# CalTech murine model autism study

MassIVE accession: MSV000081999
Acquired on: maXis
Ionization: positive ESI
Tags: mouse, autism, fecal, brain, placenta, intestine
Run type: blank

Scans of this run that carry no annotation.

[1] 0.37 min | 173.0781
83.0217 (6);
84.9591 (23);
125.9877 (8);
137.0085 (6);
143.9936 (20);
145.9939 (6);
156.9146 (6);
156.9738 (7);
162.0090 (13);
173.0764 (100)

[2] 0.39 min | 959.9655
161.0986 (7);
397.9379 (12);
457.8510 (8);
501.0700 (10);
505.6788 (6);
627.9761 (8);
672.7477 (9);
770.7388 (7);
957.9846 (16);
959.9594 (100)

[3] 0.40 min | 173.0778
84.9572 (12);
125.9725 (5);
125.9839 (6);
132.9517 (3);
143.9980 (14);
145.9927 (3);
150.0119 (3);
162.0077 (9);
163.0072 (3);
173.0778 (100)

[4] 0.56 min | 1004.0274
397.9140 (13);
422.3571 (11);
514.7741 (9);
565.6855 (10);
742.5234 (8);
819.6527 (9);
820.3647 (8);
864.9177 (9);
943.9924 (100);
944.9984 (32)

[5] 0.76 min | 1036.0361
115.0342 (30);
117.0402 (9);
204.9922 (10);
248.9158 (9);
526.4990 (22);
578.0285 (9);
673.8555 (9);
922.0280 (11);
944.0015 (100);
945.0042 (16)

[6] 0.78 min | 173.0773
84.9590 (23);
109.1044 (7);
119.9536 (6);
125.9846 (17);
129.9982 (7);
143.9939 (12);
148.9725 (9);
150.0205 (7);
162.0033 (12);
173.0784 (100)

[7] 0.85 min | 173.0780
80.9920 (8);
83.9798 (8);
84.9590 (33);
125.9850 (11);
149.9403 (17);
150.0092 (8);
150.9656 (10);
154.9793 (10);
162.0067 (15);
173.0783 (100)

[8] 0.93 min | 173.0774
79.0195 (7);
84.9587 (43);
125.9865 (20);
131.9322 (7);
143.9942 (18);
149.0050 (15);
150.0127 (16);
162.0055 (13);
164.0042 (7);
173.0785 (100)

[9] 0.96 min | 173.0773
84.9581 (6);
142.9868 (8);
144.0005 (10);
149.9389 (7);
150.9676 (12);
154.9675 (7);
155.1049 (11);
155.9794 (7);
162.0060 (7);
173.0776 (100)

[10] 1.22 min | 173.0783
84.9593 (9);
102.9504 (8);
102.9718 (16);
120.9816 (5);
125.9848 (13);
128.0263 (4);
143.9944 (18);
150.0131 (14);
150.9669 (4);
173.0777 (100)

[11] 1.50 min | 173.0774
84.9590 (11);
125.9839 (9);
126.0647 (5);
130.0390 (8);
132.9568 (5);
133.9751 (5);
143.9938 (28);
151.0079 (4);
162.0066 (7);
173.0779 (100)

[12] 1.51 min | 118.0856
98.0206 (11);
118.0870 (100)

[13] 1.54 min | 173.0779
84.9579 (21);
133.9795 (7);
134.9460 (8);
139.0173 (7);
142.9526 (6);
142.9829 (9);
143.9974 (6);
150.0140 (15);
167.0212 (7);
173.0790 (100)

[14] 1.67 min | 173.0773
122.0196 (4);
125.9842 (6);
131.0240 (16);
131.9887 (6);
133.9776 (7);
139.0141 (6);
143.0526 (4);
148.9646 (6);
150.0120 (11);
173.0777 (100)

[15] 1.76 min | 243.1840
81.0712 (9);
102.0901 (25);
145.0438 (5);
157.0162 (7);
193.1084 (5);
193.1239 (9);
202.1075 (6);
218.9852 (6);
219.1447 (7);
243.1843 (100)

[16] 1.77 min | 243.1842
102.0903 (24);
145.0295 (7);
151.9424 (5);
165.1095 (10);
184.1684 (7);
204.0173 (10);
206.9923 (6);
243.1834 (100)

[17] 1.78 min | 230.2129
130.1097 (13);
133.9235 (10);
159.9691 (13);
167.9504 (12);
174.9874 (12);
184.9895 (10);
188.9686 (10);
210.9816 (17);
218.9908 (11);
230.2141 (100)

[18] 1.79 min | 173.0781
128.9874 (4);
130.9502 (5);
131.9520 (5);
132.0015 (9);
149.9416 (12);
150.0109 (12);
150.9755 (6);
151.0158 (4);
161.9994 (6);
173.0779 (100)

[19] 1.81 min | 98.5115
87.0050 (100);
91.0168 (15);
95.0122 (18);
96.0088 (84);
97.0089 (13)

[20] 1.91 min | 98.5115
87.0041 (100);
96.0098 (37);
96.0475 (16)

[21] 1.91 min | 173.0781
84.9562 (6);
122.0165 (8);
131.9277 (9);
132.0043 (9);
149.9413 (12);
150.0141 (29);
154.9404 (6);
173.0773 (100)

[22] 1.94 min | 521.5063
148.9641 (14);
228.9766 (24);
252.9348 (16);
367.4254 (15);
417.8863 (17);
446.1850 (14);
498.5170 (26);
498.5584 (17);
507.4962 (100);
514.1339 (16)

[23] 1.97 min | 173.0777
125.0542 (4);
125.9859 (4);
132.0040 (11);
139.0129 (4);
140.0134 (3);
140.0358 (4);
147.0049 (5);
150.0129 (24);
153.8929 (5);
173.0761 (100)

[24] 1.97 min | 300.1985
106.0665 (10);
123.1242 (14);
126.0561 (22);
143.0934 (31);
159.0647 (12);
177.0204 (10);
193.1399 (79);
245.1457 (18);
250.1621 (14);
300.2023 (100)

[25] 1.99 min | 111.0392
88.0236 (48);
93.0211 (100);
99.0142 (86);
100.0301 (33)

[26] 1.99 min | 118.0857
100.0761 (7);
118.0861 (100)

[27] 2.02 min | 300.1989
102.0925 (9);
123.1151 (24);
159.0637 (7);
173.1187 (4);
176.0908 (5);
193.1384 (38);
202.1058 (7);
216.1222 (7);
234.1828 (5);
300.1976 (100)

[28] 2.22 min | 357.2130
84.0781 (10);
117.0713 (9);
123.1158 (16);
145.0490 (28);
202.1091 (14);
216.1212 (53);
232.9365 (9);
250.1536 (99);
355.2416 (28);
357.2152 (100)

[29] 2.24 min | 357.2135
99.0441 (9);
143.0960 (11);
145.0491 (12);
159.0644 (14);
202.1066 (37);
216.1203 (20);
217.1227 (9);
250.1532 (54);
251.0928 (10);
357.2149 (100)

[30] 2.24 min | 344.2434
137.0204 (10);
163.0751 (9);
201.9836 (9);
229.0480 (10);
280.1204 (14);
293.1281 (9);
300.0272 (11);
301.2022 (11);
326.0941 (16);
344.2421 (100)

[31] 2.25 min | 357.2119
111.0502 (17);
123.1207 (16);
124.1163 (17);
143.0728 (14);
202.1123 (29);
216.1195 (36);
230.1442 (17);
250.1504 (55);
355.2424 (30);
357.2129 (100)

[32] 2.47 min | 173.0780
88.0137 (2);
122.0168 (3);
129.0598 (4);
132.0031 (7);
149.9405 (3);
150.0131 (12);
154.9586 (2);
161.0634 (8);
161.9913 (3);
173.0781 (100)

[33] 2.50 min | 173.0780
102.9709 (2);
104.0134 (2);
116.9924 (2);
130.9645 (2);
130.9811 (2);
131.0281 (2);
149.9473 (3);
150.0130 (14);
168.0259 (2);
173.0783 (100)

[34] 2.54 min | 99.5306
84.0437 (10);
87.0044 (100);
96.0090 (11);
97.0264 (16)

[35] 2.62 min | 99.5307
77.9972 (35);
87.0036 (100);
93.0326 (33);
96.0069 (36)

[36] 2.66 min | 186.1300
127.0885 (6);
145.0824 (6);
145.1006 (11);
163.1143 (100);
164.0661 (6);
164.1196 (10);
181.0940 (9);
181.1270 (30);
181.9614 (8);
186.1309 (31)

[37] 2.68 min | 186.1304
117.9776 (10);
127.0926 (7);
144.0905 (6);
145.1022 (25);
156.8506 (7);
163.1151 (100);
166.9812 (8);
181.1246 (37);
181.9494 (5);
186.1299 (67)

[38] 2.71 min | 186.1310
127.0925 (23);
131.0000 (9);
145.0954 (11);
160.0322 (9);
163.1143 (100);
177.0213 (15);
181.1253 (49);
181.9499 (9);
182.1260 (10);
186.1302 (82)

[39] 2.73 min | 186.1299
75.0263 (19);
135.9453 (15);
145.0989 (15);
157.0132 (13);
158.0566 (13);
163.1152 (100);
164.1156 (21);
181.1247 (13);
181.9482 (13);
186.1313 (57)

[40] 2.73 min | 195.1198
80.9491 (12);
89.0569 (25);
103.0478 (14);
133.0848 (14);
135.0447 (20);
149.0141 (19);
165.8802 (11);
174.0660 (14);
177.1917 (17);
195.1221 (100)

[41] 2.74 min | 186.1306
112.0723 (14);
127.0956 (19);
128.9530 (13);
145.1022 (20);
146.9607 (13);
163.1108 (100);
164.1165 (23);
181.1255 (60);
182.1261 (12);
186.1316 (72)

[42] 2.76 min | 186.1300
75.0221 (6);
127.0921 (10);
144.0021 (8);
145.1032 (29);
163.0916 (8);
163.1158 (100);
164.1163 (9);
177.0597 (6);
181.1245 (34);
186.1312 (37)

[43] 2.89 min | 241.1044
141.0535 (8);
158.0953 (15);
175.0056 (11);
198.9948 (10);
209.1206 (10);
214.0611 (9);
219.1259 (6);
223.0124 (10);
224.1620 (9);
241.1027 (100)

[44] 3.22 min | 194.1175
84.9562 (11);
89.0585 (11);
103.0485 (10);
107.0515 (10);
133.0819 (12);
135.0424 (55);
168.9460 (11);
172.9564 (12);
177.0016 (23);
194.1151 (100)

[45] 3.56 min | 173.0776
130.0618 (4);
131.0029 (5);
132.0002 (11);
132.0201 (7);
149.9415 (9);
150.0142 (26);
156.9678 (5);
167.9535 (10);
173.0771 (100)

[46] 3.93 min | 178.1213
119.0497 (7);
130.9980 (11);
134.0141 (8);
134.9618 (7);
135.9258 (16);
140.9901 (9);
148.9911 (7);
153.9353 (6);
167.0220 (14);
178.1247 (100)

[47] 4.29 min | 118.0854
102.1043 (20);
118.0845 (100)

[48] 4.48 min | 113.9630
83.0532 (42);
108.9518 (22);
113.9641 (100)

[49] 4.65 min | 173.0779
89.8898 (4);
114.9426 (4);
132.9677 (4);
134.0105 (4);
149.9396 (10);
150.0122 (11);
153.9932 (4);
154.9641 (5);
167.9540 (4);
173.0789 (100)

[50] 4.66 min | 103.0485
78.8721 (8);
78.9969 (6);
79.0173 (34);
84.9596 (13);
88.0232 (97);
89.9889 (8);
91.0252 (8);
97.0274 (100);
101.0366 (9)

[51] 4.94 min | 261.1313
131.0032 (13);
167.0008 (13);
180.9570 (14);
202.0406 (15);
203.9790 (11);
223.0303 (9);
224.0354 (12);
234.0089 (18);
236.0075 (9);
261.1319 (100)

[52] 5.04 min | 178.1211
107.0476 (8);
118.0884 (9);
119.0503 (13);
131.0015 (8);
135.0727 (12);
149.0114 (17);
150.0167 (7);
159.0110 (10);
167.0196 (8);
178.1204 (100)

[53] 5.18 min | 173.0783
84.9605 (4);
104.0086 (2);
130.0601 (3);
131.9358 (2);
131.9438 (4);
149.9393 (4);
150.0139 (11);
154.0854 (6);
167.9705 (5);
173.0773 (100)

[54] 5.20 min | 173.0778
144.9835 (5);
149.9408 (15);
150.0032 (4);
151.9754 (5);
161.0295 (5);
164.9855 (4);
169.9998 (4);
173.0767 (100)

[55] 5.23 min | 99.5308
76.9953 (31);
79.0203 (38);
87.0015 (60);
96.0081 (100)

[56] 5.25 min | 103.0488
79.0181 (34);
88.0227 (100);
88.1082 (5);
91.0290 (6);
97.0271 (10);
100.0306 (10)

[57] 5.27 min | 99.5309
87.0041 (30);
88.0003 (31);
96.0101 (100)

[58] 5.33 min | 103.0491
79.0159 (7);
88.0223 (100);
91.0271 (6);
96.9658 (6);
97.0269 (37);
100.0301 (6)

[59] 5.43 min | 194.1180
89.0583 (9);
109.9580 (9);
135.0421 (9);
151.1109 (14);
169.9422 (10);
170.9536 (8);
170.9885 (9);
185.0250 (10);
188.9619 (11);
194.1140 (100)

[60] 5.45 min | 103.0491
79.0174 (24);
88.0219 (100);
97.0267 (67)
